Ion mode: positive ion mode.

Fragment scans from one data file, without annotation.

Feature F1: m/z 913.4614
"m/z (Th)","RelativeIntensity"
"342.2380","100"
"364.2224","6"

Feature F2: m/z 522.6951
"m/z (Th)","RelativeIntensity"
"217.9888","11"
"301.1152","66"
"333.1387","47"
"343.1129","35"
"345.0330","54"
"347.0467","27"
"347.1563","14"
"362.1315","44"
"391.0380","10"
"405.1419","25"
"407.1264","21"
"414.1540","100"
"426.1985","12"
"437.0433","10"

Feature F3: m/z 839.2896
"m/z (Th)","RelativeIntensity"
"718.3177","19"
"788.2808","2"
"792.3197","100"

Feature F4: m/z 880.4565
"m/z (Th)","RelativeIntensity"
"213.1599","29"
"231.1707","6"
"344.2542","100"
"366.2011","5"

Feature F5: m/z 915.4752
"m/z (Th)","RelativeIntensity"
"213.1599","100"
"366.2011","16"
"433.1581","2"
"877.2248","3"

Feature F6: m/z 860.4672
"m/z (Th)","RelativeIntensity"
"358.4316","6"
"359.2736","100"
"379.2415","80"
"533.1461","72"

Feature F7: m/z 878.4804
"m/z (Th)","RelativeIntensity"
"358.4316","6"
"359.2736","100"
"379.2415","80"
"469.2154","29"
"533.1461","72"

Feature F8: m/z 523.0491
"m/z (Th)","RelativeIntensity"
"447.0234","100"

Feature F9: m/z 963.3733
"m/z (Th)","RelativeIntensity"
"213.1599","25"
"318.1818","100"
"366.2011","4"

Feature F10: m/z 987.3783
"m/z (Th)","RelativeIntensity"
"213.1599","100"
"366.2011","16"
"433.1581","2"
"534.1945","57"
"878.4793","3"

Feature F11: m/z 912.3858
"m/z (Th)","RelativeIntensity"
"205.0974","8"
"213.1599","25"
"231.1707","5"
"318.1818","100"
"359.2736","3"
"366.2011","4"
"379.2415","2"

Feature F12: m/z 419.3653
"m/z (Th)","RelativeIntensity"
"257.0785","43"
"359.1308","100"

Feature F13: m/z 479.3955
"m/z (Th)","RelativeIntensity"
"333.1294","100"

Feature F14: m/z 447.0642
"m/z (Th)","RelativeIntensity"
"211.9103","8"
"233.9841","3"
"268.0147","97"
"303.0073","11"
"312.0048","100"

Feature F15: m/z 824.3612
"m/z (Th)","RelativeIntensity"
"295.1644","3"
"313.1550","100"
"780.3164","5"

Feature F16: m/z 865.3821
"m/z (Th)","RelativeIntensity"
"295.1644","3"
"313.1550","100"
"403.2337","32"
"507.2315","3"
"780.3164","5"
"841.3243","8"
"849.3588","4"

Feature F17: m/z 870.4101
"m/z (Th)","RelativeIntensity"
"205.0974","100"
"289.1751","21"
"359.2736","34"
"469.2154","10"
"533.1461","24"
"829.3897","4"

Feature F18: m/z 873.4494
"m/z (Th)","RelativeIntensity"
"205.0974","100"
"289.1751","21"
"318.3321","6"
"359.2736","34"
"469.2154","10"
"533.1461","24"
"612.1187","4"
"829.3897","4"

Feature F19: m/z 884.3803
"m/z (Th)","RelativeIntensity"
"295.1644","3"
"313.1550","100"
"849.3588","4"

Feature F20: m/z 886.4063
"m/z (Th)","RelativeIntensity"
"205.0974","30"
"289.1751","6"
"295.1644","3"
"313.1550","100"
"350.2067","29"
"428.2150","5"
"507.2315","3"
"539.1667","2"
"849.3588","4"

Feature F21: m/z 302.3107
"m/z (Th)","RelativeIntensity"
"110.0622","16"
"146.0612","100"
"177.0941","15"
"212.0961","87"
"220.1332","8"
"254.0851","90"
"262.1032","70"
"270.1462","14"
"297.1232","52"

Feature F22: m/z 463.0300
"m/z (Th)","RelativeIntensity"
"211.9103","8"
"268.0147","97"
"275.0119","3"
"303.0073","11"
"312.0048","100"

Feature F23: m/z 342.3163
"m/z (Th)","RelativeIntensity"
"146.0612","51"
"177.0941","8"
"228.0663","6"
"254.0851","46"
"297.1232","27"
"306.1017","9"
"310.1191","100"
"312.1230","71"
"328.1223","20"

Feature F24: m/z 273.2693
"m/z (Th)","RelativeIntensity"
"67.0540","7"
"220.1332","9"
"238.1447","17"
"250.0755","66"
"254.0851","100"
"256.1267","52"

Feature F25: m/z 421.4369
"m/z (Th)","RelativeIntensity"
"218.0818","37"
"264.0874","14"
"292.1191","35"
"362.1313","9"
"377.1465","100"
"383.1357","20"
"401.1478","98"
"413.1629","6"

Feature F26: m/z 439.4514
"m/z (Th)","RelativeIntensity"
"202.0855","45"
"218.0818","49"
"243.0894","100"
"264.0874","19"
"292.1191","46"
"322.0969","22"
"362.1313","12"
"383.1357","27"
"411.2039","2"
"413.1629","8"

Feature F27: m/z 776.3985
"m/z (Th)","RelativeIntensity"
"700.3045","46"
"750.3383","26"
"756.2968","100"

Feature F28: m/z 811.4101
"m/z (Th)","RelativeIntensity"
"545.0621","5"
"736.3267","56"
"756.2968","100"
"811.4092","92"

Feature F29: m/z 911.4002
"m/z (Th)","RelativeIntensity"
"528.0696","10"
"866.3004","100"
"882.4772","4"

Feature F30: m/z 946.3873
"m/z (Th)","RelativeIntensity"
"866.3004","100"
"882.4772","4"
